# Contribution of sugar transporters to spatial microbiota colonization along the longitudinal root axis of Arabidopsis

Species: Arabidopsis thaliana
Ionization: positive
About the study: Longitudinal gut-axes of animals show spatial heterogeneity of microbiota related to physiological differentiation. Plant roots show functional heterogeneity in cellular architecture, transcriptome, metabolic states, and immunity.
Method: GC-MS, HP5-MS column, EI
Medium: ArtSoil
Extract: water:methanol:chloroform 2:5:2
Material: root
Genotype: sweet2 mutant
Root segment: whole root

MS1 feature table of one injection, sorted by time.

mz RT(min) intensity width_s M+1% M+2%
170.1 5.11 2.8e3 1 - -
163.0 5.14 1.7e4 1 17 15
89.0 5.15 1.2e4 1 - -
160.0 5.15 6.7e3 1 - -
161.0 5.15 2.3e3 1 - -
119.0 5.15 9.6e3 1 - -
116.0 5.15 5.5e3 3 - -
80.7 5.15 4.5e3 1 - -
144.0 5.15 4.0e3 1 - -
101.0 5.16 7.7e3 2 - -
113.0 5.16 7.2e3 2 - -
114.0 5.16 6.8e3 1 - -
142.0 5.16 5.4e3 1 - -
111.9 5.16 2.8e3 1 - -
98.0 5.16 2.3e3 2 - -
63.0 5.16 1.9e4 2 - -
71.0 5.16 1.8e4 1 - -
111.0 5.16 1.6e4 1 - -
70.0 5.16 1.0e4 2 - -
85.0 5.16 7.8e3 1 - -
84.0 5.16 6.7e3 1 - -
129.0 5.16 4.5e3 2 - -
139.0 5.17 7.8e3 2 - -
237.0 5.17 4.4e3 1 28 15
124.9 5.17 2.4e3 2 - -
140.0 5.17 3.5e3 7 - -
81.0 5.17 1.8e4 1 11 -
121.0 5.17 1.5e4 1 14 -
115.0 5.17 1.3e4 2 - -
117.0 5.17 1.2e4 2 - -
91.0 5.17 1.2e4 2 - -
96.7 5.17 8.9e3 3 - -
102.0 5.17 7.4e3 3 - -
87.0 5.17 6.8e3 3 - -
105.0 5.17 6.7e3 2 - -
109.0 5.17 6.6e3 2 - -
123.0 5.17 5.8e3 1 15 -
61.0 5.17 5.6e3 2 - -
120.0 5.17 4.1e3 2 - -
68.0 5.17 2.5e3 2 - -
103.0 5.18 1.2e4 4 - -
136.0 5.18 1.0e4 2 - -
89.0 5.22 6.4e3 2 - -
159.0 5.22 3.6e3 1 - -
96.0 5.22 2.3e3 3 - -
221.1 5.22 7.1e3 1 25 17
235.1 5.22 3.8e3 1 24 20
84.0 5.24 3.1e3 2 - -
173.0 5.28 3.8e3 2 - -
117.0 5.28 1.7e4 2 - -
133.0 5.28 1.3e4 2 - -
191.0 5.30 1.2e4 2 18 -
105.0 5.30 5.7e3 2 - -
106.0 5.30 5.2e3 2 - -
204.1 5.34 9.5e3 1 - -
189.0 5.34 4.2e3 1 - -
205.0 5.34 3.3e3 1 - -
220.1 5.34 5.9e3 1 - -
159.1 5.35 1.4e4 1 - -
76.1 5.36 2.2e4 3 - -
91.0 5.36 2.2e4 1 - -
90.0 5.36 1.9e4 1 - -
63.0 5.36 1.8e4 2 - -
100.0 5.36 1.3e4 1 - -
97.0 5.36 7.9e3 1 - -
198.0 5.36 7.7e3 1 - -
112.0 5.36 7.7e3 1 - -
61.0 5.36 7.2e3 3 - -
116.0 5.36 7.0e3 1 - -
92.0 5.36 5.5e3 2 - -
64.0 5.36 4.3e3 2 - -
228.0 5.36 3.4e3 1 - -
62.0 5.36 3.4e3 2 - -
160.0 5.36 3.1e3 2 - -
217.0 5.38 2.5e3 3 - -
82.9 5.38 2.3e3 2 - -
81.0 5.39 2.0e4 1 - -
119.0 5.39 1.6e4 1 - -
157.0 5.39 1.6e4 1 9 -
123.0 5.39 1.2e4 1 - -
177.1 5.39 1.2e4 1 17 -
156.0 5.39 8.6e3 1 - -
125.0 5.39 8.5e3 2 - -
137.0 5.39 7.2e3 2 - -
87.0 5.39 6.4e3 4 - -
96.0 5.39 6.2e3 2 - -
124.0 5.39 4.2e3 2 - -
71.1 5.39 4.0e3 4 - -
102.0 5.39 3.4e3 4 - -
181.0 5.39 2.8e3 1 - -
111.0 5.39 2.7e3 3 - -
66.0 5.40 2.0e4 2 - -
117.0 5.40 6.7e3 5 - -
101.0 5.40 5.4e3 4 - -
115.0 5.40 4.4e3 3 - -
207.0 5.41 2.0e4 2 23 12
251.0 5.41 5.2e3 1 27 15
205.0 5.41 2.1e4 1 24 -
265.1 5.41 1.8e4 1 25 21
175.0 5.41 1.6e4 1 22 -
189.0 5.41 1.0e4 1 - -
249.0 5.41 9.3e3 1 23 -
174.0 5.41 4.1e3 1 - -
190.0 5.41 2.7e3 1 - -
95.0 5.41 2.4e3 3 - -
262.1 5.42 1.3e4 1 - -
159.1 5.42 7.9e3 2 - -
161.0 5.42 2.3e3 2 - -
140.0 5.44 2.6e3 2 - -
160.0 5.44 8.3e3 2 - -
132.0 5.49 8.5e3 2 - -
99.0 5.49 2.6e3 2 - -
235.1 5.53 7.1e3 1 27 13
155.0 5.54 8.3e3 1 16 -
81.0 5.54 7.3e3 2 - -
84.0 5.55 3.0e3 3 - -
117.0 5.55 1.3e4 1 - -
89.0 5.56 7.3e3 2 - -
161.0 5.56 2.5e3 2 - -
128.1 5.60 6.1e3 2 - -
83.0 5.60 2.4e3 2 - -
84.1 5.62 3.4e3 3 - -
207.0 5.64 9.6e3 2 22 18
249.0 5.64 7.0e3 2 25 -
133.0 5.64 6.5e3 2 - -
191.0 5.64 5.4e3 2 24 -
193.0 5.64 3.5e3 2 19 22
250.9 5.64 2.3e3 1 - -
265.0 5.64 9.4e3 1 27 23
144.0 5.65 2.7e3 2 - -
204.0 5.69 2.4e3 2 - -
104.0 5.70 2.1e4 1 - -
89.0 5.70 1.9e4 1 14 -
119.1 5.70 1.5e4 1 14 7
105.0 5.70 3.4e3 2 - -
81.0 5.73 4.4e3 1 - -
208.0 5.75 2.9e3 2 - -
207.0 5.75 1.1e4 2 - -
167.0 5.76 6.4e3 1 19 12
163.0 5.76 4.9e3 1 19 13
137.0 5.76 3.1e3 1 - -
221.0 5.76 2.6e3 1 - -
155.0 5.76 5.1e3 1 17 16
220.1 5.76 4.2e3 1 - -
274.0 5.76 3.1e3 1 26 16
212.0 5.76 2.5e3 2 - -
129.0 5.79 7.2e3 2 - -
111.0 5.79 2.3e3 2 - -
113.0 5.80 3.5e3 2 - -
71.1 5.80 3.7e3 2 - -
99.1 5.81 6.3e3 1 - -
98.1 5.81 4.5e3 1 - -
87.1 5.81 3.6e3 1 - -
83.1 5.81 2.4e3 2 - -
251.0 5.86 3.4e3 1 12 -
136.0 5.87 7.2e3 2 12 -
150.0 5.87 5.2e3 2 - -
151.0 5.87 2.5e3 2 - -
102.0 5.87 1.8e4 2 - -
175.1 5.87 1.1e4 2 19 8
86.0 5.87 4.9e3 2 - -
160.0 5.87 3.4e3 2 - -
219.1 5.88 3.7e3 1 23 -
129.0 5.88 2.3e3 2 - -
115.0 5.88 2.5e3 3 - -
122.0 5.95 1.7e4 1 14 -
136.0 5.95 9.9e3 2 - -
97.0 5.95 6.0e3 2 - -
137.0 5.95 3.9e3 2 - -
83.0 5.95 3.7e3 2 - -
95.0 5.95 2.8e3 2 - -
93.0 5.95 2.7e3 2 - -
99.0 5.95 2.3e3 2 - -
137.9 5.95 2.3e3 1 - -
67.0 5.95 2.2e3 3 - -
92.0 5.95 2.8e3 2 - -
120.0 5.95 2.8e3 2 - -
241.0 5.96 2.6e3 1 13 -
197.0 5.96 2.6e3 1 19 -
146.1 5.96 3.1e3 19 - -
181.0 5.97 1.0e4 1 10 -
162.9 5.97 3.2e3 1 - -
299.1 5.97 3.2e3 1 17 -
139.0 5.97 2.7e3 1 - -
193.0 5.97 1.4e4 1 21 11
247.0 5.97 1.3e4 1 28 -
189.0 5.97 1.3e4 1 22 -
133.0 5.97 1.3e4 1 - -
263.0 5.97 9.5e3 1 29 -
177.0 5.97 8.0e3 1 20 -
265.0 5.97 8.0e3 1 28 20
140.0 5.97 5.4e3 1 - -
117.0 5.97 5.1e3 2 - -
205.0 5.97 5.1e3 1 - -
119.0 5.97 4.8e3 1 - -
112.0 5.97 4.3e3 2 - -
96.0 5.97 4.3e3 3 - -
249.0 5.97 4.0e3 1 24 13
211.0 5.97 3.9e3 1 10 -
203.0 5.97 3.7e3 1 - -
